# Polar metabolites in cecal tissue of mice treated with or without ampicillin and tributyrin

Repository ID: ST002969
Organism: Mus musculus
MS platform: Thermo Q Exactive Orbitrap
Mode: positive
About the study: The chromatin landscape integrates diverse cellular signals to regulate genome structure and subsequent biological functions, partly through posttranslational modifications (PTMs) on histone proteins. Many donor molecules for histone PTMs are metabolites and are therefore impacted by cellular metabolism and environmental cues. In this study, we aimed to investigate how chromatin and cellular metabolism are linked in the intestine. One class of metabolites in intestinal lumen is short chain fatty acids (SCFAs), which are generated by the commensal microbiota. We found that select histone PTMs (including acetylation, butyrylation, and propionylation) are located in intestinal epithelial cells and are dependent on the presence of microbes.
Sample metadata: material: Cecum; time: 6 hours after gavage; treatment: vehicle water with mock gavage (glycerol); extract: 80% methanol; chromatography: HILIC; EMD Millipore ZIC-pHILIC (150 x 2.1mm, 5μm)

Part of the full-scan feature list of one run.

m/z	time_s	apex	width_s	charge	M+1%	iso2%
164.085	818	3.2e5	27	-	-	-
218.102	818	2.4e5	27	-	-	-
58.065	818	1.2e5	6	-	-	-
245.149	818	1.2e5	10	-	-	-
292.096	818	1.2e5	13	-	-	-
72.081	818	1.2e5	29	-	-	-
285.013	818	1.0e5	13	-	-	-
103.050	818	1.0e5	15	-	-	-
124.039	818	9.6e4	31	-	-	-
251.069	818	9.5e4	10	-	-	-
302.087	818	9.2e4	12	-	-	-
286.601	818	9.1e4	13	-	-	-
241.082	818	8.5e4	21	-	-	-
244.081	818	8.3e4	21	-	-	-
385.128	818	7.9e4	13	-	-	-
151.061	818	7.8e4	23	-	-	-
425.239	818	7.1e4	8	-	-	-
207.159	818	6.8e4	19	-	-	-
291.021	818	6.5e4	8	-	-	-
232.118	818	6.5e4	10	-	-	-
572.196	819	1.0e5	13	1	29	8
132.102	820	3.5e5	40	-	-	-
178.059	820	3.4e5	21	-	-	-
236.113	820	2.9e5	17	-	-	-
156.032	820	2.0e5	13	-	-	-
264.144	820	1.3e5	13	-	-	-
230.186	820	1.3e5	12	-	-	-
204.098	820	1.3e5	17	-	-	-
240.086	820	1.1e5	21	-	-	-
228.196	820	1.0e5	25	-	-	-
155.107	820	1.0e5	23	-	-	-
275.135	820	8.8e4	13	-	-	-
301.102	820	8.4e4	12	-	-	-
343.209	820	8.4e4	12	-	-	-
187.070	820	8.0e4	17	-	-	-
261.144	820	6.7e4	15	-	-	-
173.021	820	6.7e4	10	-	-	-
98.984	820	6.6e4	12	-	-	-
214.071	820	6.3e4	17	-	-	-
622.789	821	6.7e4	17	2	67	-
157.074	822	4.4e5	23	-	-	-
118.079	822	3.7e5	23	-	-	-
404.168	822	2.5e5	13	1	18	-
235.092	822	2.2e5	13	-	-	-
361.171	822	1.9e5	17	-	-	-
146.081	822	1.7e5	27	-	-	-
172.116	822	1.4e5	33	-	-	-
170.117	822	1.2e5	29	-	-	-
112.050	822	1.2e5	38	-	-	-
248.061	822	1.1e5	12	-	-	-
230.113	822	7.2e4	19	-	-	-
332.097	822	6.4e4	13	-	-	-
194.102	822	6.3e4	19	-	-	-
810.134	823	1.2e5	13	1	32	12
261.108	824	7.9e5	13	1	13	-
192.086	824	4.9e5	23	-	-	-
185.056	824	4.0e5	12	-	-	-
279.119	824	3.8e5	15	-	-	-
191.103	824	3.0e5	15	-	-	-
232.081	824	2.3e5	17	-	-	-
92.016	824	2.3e5	17	-	-	-
210.076	824	1.7e5	13	-	-	-
219.097	824	1.2e5	15	-	-	-
294.118	824	9.3e4	17	-	-	-
213.087	824	8.7e4	13	-	-	-
171.149	824	8.2e4	27	-	-	-
144.065	824	8.2e4	27	-	-	-
338.341	824	8.0e4	23	-	-	-
306.118	824	7.7e4	15	-	-	-
140.082	824	7.5e4	15	-	-	-
195.123	824	7.0e4	17	-	-	-
256.081	824	6.8e4	12	-	-	-
243.098	824	6.5e4	15	-	-	-
259.092	826	3.1e5	13	-	-	-
82.052	826	1.2e5	23	-	-	-
117.102	826	1.2e5	31	-	-	-
220.118	826	1.0e5	15	-	-	-
76.076	826	9.7e4	21	-	-	-
245.113	826	7.6e4	27	-	-	-
100.039	826	7.6e4	31	-	-	-
225.087	826	6.6e4	15	-	-	-
328.114	828	7.8e5	11	1	15	-
239.139	828	7.8e5	34	1	19	-
184.073	828	3.6e5	19	-	-	-
234.097	828	3.0e5	15	-	-	-
234.108	828	2.8e5	15	-	-	-
304.161	828	2.6e5	15	-	-	-
130.086	828	2.5e5	55	-	-	-
228.098	828	2.0e5	13	-	-	-
365.105	828	1.7e5	12	-	-	-
169.036	828	1.6e5	11	-	-	-
192.065	828	1.5e5	13	-	-	-
264.108	828	1.4e5	13	-	-	-
111.074	828	1.4e5	23	-	-	-
308.091	828	1.4e5	19	-	-	-
226.071	828	1.4e5	17	-	-	-
89.071	828	1.3e5	29	-	-	-
244.191	828	1.2e5	31	-	-	-
308.134	828	1.2e5	13	-	-	-
360.150	828	1.1e5	11	-	-	-
